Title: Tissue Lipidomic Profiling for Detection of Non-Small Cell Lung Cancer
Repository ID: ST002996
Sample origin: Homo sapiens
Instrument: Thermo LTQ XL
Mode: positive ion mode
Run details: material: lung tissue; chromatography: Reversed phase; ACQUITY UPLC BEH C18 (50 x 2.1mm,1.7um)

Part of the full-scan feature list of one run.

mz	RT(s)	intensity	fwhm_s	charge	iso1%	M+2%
898.5158	102	9.9e5	17	-	-	-
250.1775	102	8.4e5	17	-	-	-
424.2818	102	8.0e5	7	-	-	-
910.5217	102	7.4e5	20	-	-	-
922.5622	102	7.2e5	52	-	-	-
728.5897	102	5.4e5	6	-	-	-
398.4353	103	7.3e6	11	1	27	-
408.3079	103	4.6e6	17	1	26	-
308.2946	103	4.6e6	15	1	20	-
1028.5794	103	4.0e6	19	1	77	27
636.3967	103	2.5e6	10	1	40	-
193.1586	103	2.3e6	15	-	-	-
589.5665	103	1.4e6	12	-	-	-
966.5818	103	1.3e6	15	-	-	-
776.5415	103	1.1e6	36	-	-	-
181.1585	103	1.1e6	17	-	-	-
805.4484	103	1.0e6	8	-	-	-
828.5007	103	9.6e5	32	-	-	-
407.2576	103	9.4e5	25	-	-	-
716.4852	103	9.1e5	39	-	-	-
342.2021	103	9.1e5	90	-	-	-
884.5007	103	8.6e5	28	-	-	-
884.5377	103	8.6e5	19	-	-	-
969.5640	103	8.2e5	12	-	-	-
892.5155	103	8.2e5	23	-	-	-
286.3103	103	7.1e5	12	-	-	-
848.5624	105	6.0e6	27	1	49	19
664.4541	105	4.5e6	13	1	31	10
820.4957	105	4.2e6	34	-	-	-
794.5315	105	2.6e6	12	1	51	-
527.3455	105	2.5e6	8	-	-	-
837.5452	105	1.4e6	21	-	-	-
529.5297	105	1.4e6	10	-	-	-
686.4739	105	1.3e6	12	-	-	-
589.4315	105	1.3e6	12	-	-	-
534.3553	105	1.1e6	10	-	-	-
732.4792	105	7.2e5	8	-	-	-
792.5354	105	6.1e5	16	-	-	-
296.2945	107	6.9e6	21	1	16	-
804.5004	107	4.0e6	37	1	44	28
1138.6268	107	2.7e6	29	1	71	25
802.4854	107	2.7e6	34	1	51	-
270.2787	107	2.1e6	12	-	-	-
548.4058	107	1.7e6	25	-	-	-
340.3937	107	1.2e6	10	-	-	-
790.5198	107	1.1e6	42	-	-	-
622.3704	107	1.1e6	9	-	-	-
574.4209	107	1.0e6	25	-	-	-
784.4751	107	1.0e6	26	-	-	-
810.4936	107	9.1e5	50	-	-	-
608.4281	107	8.0e5	20	-	-	-
714.4692	107	8.0e5	23	-	-	-
1050.5593	107	6.2e5	15	-	-	-
642.4122	109	3.8e6	11	1	38	-
1179.6536	109	2.2e6	12	1	65	-
538.3868	109	2.0e6	12	-	-	-
759.4913	109	2.0e6	13	-	-	-
534.4360	109	1.6e6	9	-	-	-
457.2762	109	1.1e6	13	-	-	-
850.5175	109	1.0e6	8	-	-	-
554.3450	109	8.8e5	13	-	-	-
414.2596	109	7.2e5	35	-	-	-
712.4905	109	6.9e5	10	-	-	-
541.3611	111	3.3e6	10	1	31	-
646.4074	111	3.1e6	16	1	39	-
1121.6005	111	2.3e6	34	1	67	30
693.3245	111	1.4e6	11	-	-	-
709.2982	111	5.8e5	6	-	-	-
334.3102	113	5.8e6	15	1	25	-
582.3826	113	1.0e6	13	-	-	-
492.3446	113	9.7e5	12	1	44	-
730.3980	113	8.8e5	8	-	-	-
666.4142	113	5.3e5	9	-	-	-
490.3635	114	3.2e6	12	1	34	-
594.4122	114	9.1e5	27	-	-	-
817.5003	114	7.2e5	35	-	-	-
636.4458	114	5.7e5	9	-	-	-
777.5456	114	5.6e5	11	-	-	-
674.4556	115	5.2e6	11	1	48	-
678.4697	115	2.7e6	14	1	47	25
621.7705	115	8.9e5	9	3	102	-
774.5263	115	8.3e5	17	-	-	-
272.2581	115	7.0e5	78	-	-	-
695.4732	115	5.5e5	8	-	-	-
602.4627	116	4.3e6	10	1	43	12
468.3460	116	1.9e6	8	1	35	-
607.0947	116	1.2e6	8	3	83	-
901.6249	116	1.1e6	8	2	78	-
457.2883	116	1.1e6	7	-	-	-
923.6378	116	8.9e5	9	-	-	-
186.0437	116	8.9e5	95	-	-	-
730.4451	116	6.9e5	7	-	-	-
215.1641	116	4.4e5	18	-	-	-
456.4043	118	5.0e6	10	1	29	-
786.4903	118	3.0e6	42	1	45	-
842.4900	118	2.4e6	26	1	51	-
514.4104	118	1.2e6	10	-	-	-
476.4098	118	1.1e6	16	-	-	-
592.3965	118	5.6e5	11	-	-	-
431.3128	120	2.0e6	16	1	32	-
482.4200	120	1.5e6	13	1	36	-
592.4197	120	1.2e6	8	3	84	-
125.9863	120	6.4e5	99	-	-	-
261.2423	120	4.7e5	18	-	-	-
409.3310	121	4.2e6	13	1	24	-
835.5858	121	2.1e6	15	2	97	-
577.7437	121	1.5e6	14	3	86	-
879.6115	121	1.4e6	11	2	85	-
857.5999	121	1.4e6	7	2	143	-
312.3257	121	1.3e6	9	-	-	-
391.4045	121	7.1e5	9	-	-	-
883.5239	121	4.5e5	17	-	-	-
426.4665	122	5.1e6	12	1	36	-
773.5090	122	4.1e6	19	-	-	-
813.5749	122	1.8e6	7	2	106	-
548.7272	122	1.5e6	7	-	-	-
533.7175	122	1.0e6	8	3	80	-
890.5738	123	3.4e6	32	1	58	23
792.0611	123	2.6e6	9	-	-	-
645.4574	123	2.3e6	10	1	32	-
628.1944	123	1.6e6	8	1	46	-
563.0688	123	1.1e6	10	3	63	-
329.3242	123	7.0e5	21	-	-	-
629.4266	123	6.4e5	15	-	-	-
818.5157	123	5.1e5	13	-	-	-
488.3940	123	4.7e5	8	-	-	-
906.5689	125	3.4e6	34	1	51	-
794.4960	125	1.2e6	53	-	-	-
566.3864	125	7.5e5	8	-	-	-
1040.6148	125	7.0e5	22	-	-	-
527.3454	125	6.8e5	23	-	-	-
1167.6422	125	6.6e5	21	-	-	-
399.3255	125	6.5e5	13	-	-	-
519.3777	125	6.5e5	6	-	-	-
837.6027	125	5.7e5	6	-	-	-
370.3312	125	5.3e5	9	-	-	-
905.5571	125	5.2e5	19	-	-	-
335.2560	125	5.0e5	13	-	-	-
769.5468	127	2.6e6	9	2	99	-
748.0350	127	2.1e6	11	2	52	-
830.5160	127	1.5e6	67	1	58	-
508.4359	127	1.4e6	11	-	-	-
619.4078	127	1.0e6	15	-	-	-
1023.6034	127	1.0e6	14	-	-	-
968.5632	127	9.1e5	29	-	-	-
882.5229	127	7.3e5	22	-	-	-
877.5956	127	5.5e5	16	-	-	-
636.4226	127	5.3e5	10	-	-	-
557.3352	127	5.0e5	7	-	-	-
565.5663	128	7.6e6	8	1	28	-
728.4853	128	6.0e6	10	1	47	-
812.5053	128	2.1e6	50	-	-	-
548.3759	128	2.0e6	13	-	-	-
1181.6574	128	8.6e5	28	-	-	-
603.4467	128	8.6e5	28	-	-	-
943.5839	128	7.0e5	21	-	-	-
930.5057	128	6.0e5	22	1	80	-
1026.5993	128	5.9e5	19	-	-	-
994.5728	128	4.8e5	14	-	-	-
812.5419	129	7.6e6	55	1	44	-
344.3520	129	2.9e6	12	1	27	-
725.5200	129	2.7e6	10	2	83	-
864.5211	129	2.6e6	36	1	48	-
822.5499	129	2.4e6	13	1	51	-
485.5037	129	1.8e6	10	-	-	-
630.4113	129	1.7e6	11	1	38	-
548.4073	129	1.2e6	10	-	-	-
1079.6677	129	9.7e5	16	1	61	-
409.2736	129	8.7e5	12	-	-	-
435.3580	129	8.2e5	15	-	-	-
304.2610	129	5.6e5	7	-	-	-
343.2954	129	5.0e5	12	-	-	-
718.5003	129	4.9e5	23	-	-	-
285.2907	129	4.7e5	15	-	-	-
788.5061	130	5.8e6	28	1	50	-
747.5335	130	3.5e6	13	1	31	-
933.5323	130	3.4e6	13	1	49	29
848.5258	130	2.7e6	25	1	53	24
950.5589	130	1.7e6	17	1	62	43
846.5109	130	1.6e6	49	1	56	-
876.5235	130	1.4e6	22	1	41	-
524.4081	130	1.0e6	8	-	-	-
908.5805	130	9.5e5	42	-	-	-
820.5445	130	8.4e5	5	-	-	-
880.5132	130	6.5e5	22	-	-	-
915.5197	130	6.4e5	28	-	-	-
306.2768	130	6.4e5	5	-	-	-
568.4778	130	5.5e5	8	-	-	-
801.5440	130	5.4e5	15	-	-	-
552.4023	131	4.3e6	12	1	35	-
293.2835	131	4.2e6	17	1	24	-
703.5068	131	2.2e6	13	2	112	-
762.5293	131	1.7e6	13	1	46	-
942.5819	131	1.6e6	21	-	-	-
736.4898	131	1.3e6	13	1	54	-
868.5033	131	1.0e6	28	1	70	-
899.5234	131	8.6e5	41	-	-	-
813.5088	131	8.3e5	60	-	-	-
660.4227	131	7.8e5	8	-	-	-
972.5893	131	7.4e5	15	-	-	-
795.4972	131	7.4e5	31	-	-	-
897.5105	131	6.8e5	15	-	-	-
971.5788	131	6.6e5	18	-	-	-
884.5334	131	5.6e5	15	-	-	-
1168.6457	131	5.4e5	13	-	-	-
842.5525	131	4.9e5	7	-	-	-
297.2617	131	4.9e5	24	-	-	-
591.5819	132	5.4e6	21	1	43	-
500.4669	132	3.2e6	12	1	38	-
578.4175	132	2.5e6	13	1	44	-
332.2921	132	2.0e6	10	-	-	-
780.5524	132	1.6e6	12	1	40	-
586.4211	132	1.0e6	20	-	-	-
670.4433	132	8.0e5	14	-	-	-
447.2865	132	7.9e5	9	-	-	-
268.2633	132	6.8e5	15	-	-	-
882.5830	132	6.7e5	69	-	-	-
737.3293	132	6.6e5	7	-	-	-
912.5689	132	6.1e5	19	-	-	-
368.3521	132	5.2e5	22	-	-	-
565.3741	132	4.9e5	9	-	-	-
681.4939	134	2.4e6	12	2	67	-
858.5155	134	2.3e6	15	1	45	-
721.3555	134	1.9e6	12	1	48	-
957.5993	134	9.7e5	12	-	-	-
480.3445	134	8.6e5	18	-	-	-
565.3012	134	7.4e5	12	-	-	-
425.3045	134	7.3e5	12	-	-	-
394.2625	134	6.8e5	16	-	-	-
768.5166	134	6.3e5	19	-	-	-
146.0810	134	4.6e5	26	-	-	-
969.5679	134	4.6e5	14	-	-	-
716.4001	135	8.2e6	12	1	58	20
744.5167	135	2.1e6	34	1	45	-
571.3506	135	1.3e6	9	-	-	-
457.2763	135	1.3e6	29	-	-	-
699.3733	135	1.3e6	12	-	-	-
970.5744	135	9.6e5	22	-	-	-
745.4759	135	7.0e5	7	-	-	-
566.4165	135	5.0e5	7	-	-	-
563.4235	136	6.6e5	61	-	-	-
163.0977	136	5.4e5	143	-	-	-
966.6265	136	4.6e5	15	-	-	-
686.4387	137	2.6e6	10	1	40	-
659.9825	137	1.6e6	10	-	-	-
144.0807	137	6.3e5	10	-	-	-
768.4799	137	6.1e5	28	-	-	-
948.6176	137	5.6e5	10	-	-	-
589.5667	137	5.4e5	7	-	-	-
882.5192	137	4.8e5	21	-	-	-
637.4672	138	2.0e6	10	2	76	-
833.5345	138	1.2e6	24	1	46	-
757.4260	138	1.1e6	12	-	-	-
580.4319	138	9.6e5	21	-	-	-
512.3948	138	6.3e5	10	-	-	-
369.3517	138	5.7e5	10	-	-	-
510.3552	139	6.2e6	12	1	30	-
298.3101	139	1.9e6	12	-	-	-
928.5657	139	1.4e6	30	-	-	-
917.5361	139	8.9e5	31	-	-	-
1097.6853	139	7.4e5	23	1	79	-
828.5034	139	6.8e5	35	-	-	-
1182.6609	139	6.3e5	28	-	-	-
551.3436	139	5.4e5	46	-	-	-
517.3500	139	5.0e5	6	-	-	-
367.3356	141	6.4e6	10	1	29	-
149.0232	141	5.4e6	12	-	-	-
536.3713	141	4.5e6	12	1	35	-
645.6287	141	3.9e6	9	1	41	-
581.3921	141	2.4e6	9	-	-	-
645.4577	141	2.4e6	10	1	35	-
319.2989	141	2.2e6	14	1	33	-
413.2658	141	2.2e6	13	-	-	-
209.0807	141	1.7e6	10	-	-	-
191.0701	141	1.4e6	12	-	-	-
758.4269	141	8.7e5	14	-	-	-
982.6137	141	6.4e5	14	-	-	-
754.5372	141	5.4e5	22	-	-	-
796.5106	142	2.9e6	34	1	45	-
810.5259	142	2.2e6	36	1	53	-
615.4547	142	2.0e6	10	2	81	-
912.5318	142	5.6e5	14	-	-	-
819.5185	142	5.2e5	58	-	-	-
147.1127	142	4.8e5	58	-	-	-
914.5475	142	4.4e5	8	-	-	-
167.0337	143	1.2e6	9	-	-	-
324.3259	143	9.4e5	26	-	-	-
617.4624	143	7.4e5	31	-	-	-
614.1420	143	5.7e5	9	-	-	-
190.0497	143	4.5e5	8	-	-	-
772.5104	144	4.2e6	71	-	-	-
833.5715	144	3.0e6	35	-	-	-
764.5062	144	2.3e6	15	1	46	-
284.2859	144	2.1e6	40	-	-	-
279.1589	144	2.0e6	13	-	-	-
950.6335	144	1.9e6	12	1	61	-
593.4415	144	1.6e6	9	2	69	-
747.5909	144	1.2e6	8	-	-	-
1096.6821	144	1.1e6	33	-	-	-
984.6285	144	6.4e5	29	-	-	-
386.3526	144	5.2e5	14	-	-	-
742.6357	145	9.7e5	7	-	-	-
412.2697	145	6.4e5	13	-	-	-
443.4036	145	4.6e5	24	-	-	-
387.1799	145	4.5e5	75	-	-	-
842.4901	146	1.9e6	12	1	47	-
456.3682	146	1.4e6	9	-	-	-
608.4264	146	8.3e5	13	-	-	-
490.3636	146	7.0e5	10	-	-	-
1124.8212	146	5.0e5	7	-	-	-
439.3417	147	1.4e6	12	1	35	-
571.4287	147	1.2e6	12	2	76	-
482.4563	147	7.9e5	16	-	-	-
861.6025	147	6.0e5	46	-	-	-
155.1066	147	5.5e5	129	-	-	-
371.3153	147	5.2e5	9	-	-	-
621.3100	149	8.5e5	9	-	-	-
929.5683	149	7.6e5	34	-	-	-
781.5557	149	5.7e5	15	-	-	-
227.0702	149	5.3e5	136	-	-	-
295.2267	149	4.6e5	45	-	-	-
659.4737	150	3.8e6	10	1	45	-
749.5147	150	1.1e6	33	-	-	-
549.4151	150	9.8e5	12	2	60	-
638.3361	150	8.5e5	8	-	-	-
562.3868	150	6.1e5	12	-	-	-
527.4026	151	8.7e5	10	-	-	-
619.4801	151	6.0e5	37	-	-	-
557.3827	151	4.4e5	14	-	-	-
552.4274	152	3.3e6	12	1	13	-
562.4210	152	1.7e6	47	-	-	-
746.4955	152	1.6e6	23	-	-	-
860.5981	152	1.3e6	44	-	-	-
1036.7703	152	6.2e5	8	-	-	-
1124.7089	152	5.5e5	41	-	-	-
886.5520	152	4.8e5	9	-	-	-
572.3541	152	4.7e5	6	-	-	-
874.5796	153	5.2e6	38	1	47	-
774.5262	153	3.2e6	44	1	45	-
752.4852	153	8.9e5	14	1	46	-
592.4491	153	7.7e5	9	-	-	-
399.3256	153	5.0e5	8	-	-	-
490.4254	153	4.8e5	15	-	-	-
368.4248	154	6.4e6	16	1	27	-
1122.6971	154	1.1e6	50	-	-	-
527.9045	154	6.1e5	12	-	-	-
884.5389	154	6.0e5	30	-	-	-
992.7449	154	5.7e5	8	1	49	-
479.3728	156	2.3e6	12	1	34	-
505.3889	156	9.5e5	8	2	49	-
670.4436	156	6.9e5	15	-	-	-
880.5675	156	6.9e5	52	-	-	-
948.7185	157	5.9e5	8	-	-	-
873.5090	157	5.0e5	6	-	-	-
904.6925	159	5.9e5	10	1	63	-
787.5257	159	4.7e5	24	-	-	-
886.5138	160	9.4e5	17	1	53	-
538.4235	160	9.3e5	16	-	-	-
582.3762	160	8.1e5	16	-	-	-
747.4993	160	7.2e5	26	-	-	-
566.4175	160	5.9e5	12	-	-	-
790.5187	160	4.8e5	29	-	-	-
770.5322	161	2.5e6	51	1	51	-
622.4439	161	2.1e6	14	1	40	-
592.4325	161	7.6e5	14	-	-	-
804.5744	161	5.1e5	28	-	-	-
748.5108	163	2.4e6	33	-	-	-
585.3661	163	2.4e6	12	1	40	-
494.3604	163	2.2e6	13	1	32	-
794.5313	163	1.3e6	14	1	46	-
632.4548	163	7.6e5	10	1	66	-
1123.6999	163	6.8e5	75	-	-	-
784.5111	163	5.7e5	30	-	-	-
282.2956	163	5.2e5	23	-	-	-
884.5985	163	5.0e5	35	-	-	-
668.4839	163	4.6e5	10	-	-	-
473.3178	164	6.3e6	9	1	27	8
588.4369	164	4.8e6	23	-	-	-
860.6643	164	9.2e5	8	1	46	-
520.3759	164	8.3e5	10	-	-	-
495.2995	164	5.8e5	8	-	-	-
834.5425	164	5.7e5	17	-	-	-
490.3445	164	5.1e5	10	-	-	-
531.3703	164	4.6e5	7	-	-	-
461.3626	164	4.4e5	15	-	-	-
610.4175	165	1.8e6	22	1	40	-
646.4896	165	7.5e5	20	-	-	-
968.5653	165	6.0e5	22	-	-	-
567.3798	165	4.8e5	8	-	-	-
573.4874	166	5.7e5	35	-	-	-
631.4772	167	6.5e5	10	-	-	-
816.6361	168	7.8e5	11	1	45	-
518.3951	168	5.6e5	13	-	-	-
675.5038	168	5.1e5	6	-	-	-
550.3877	168	4.8e5	12	-	-	-
604.4691	168	4.8e5	16	-	-	-
443.4204	168	4.5e5	22	-	-	-
590.4531	170	7.5e6	13	-	-	-
484.4358	170	1.4e6	12	1	37	-
595.4078	170	1.3e6	10	1	43	-
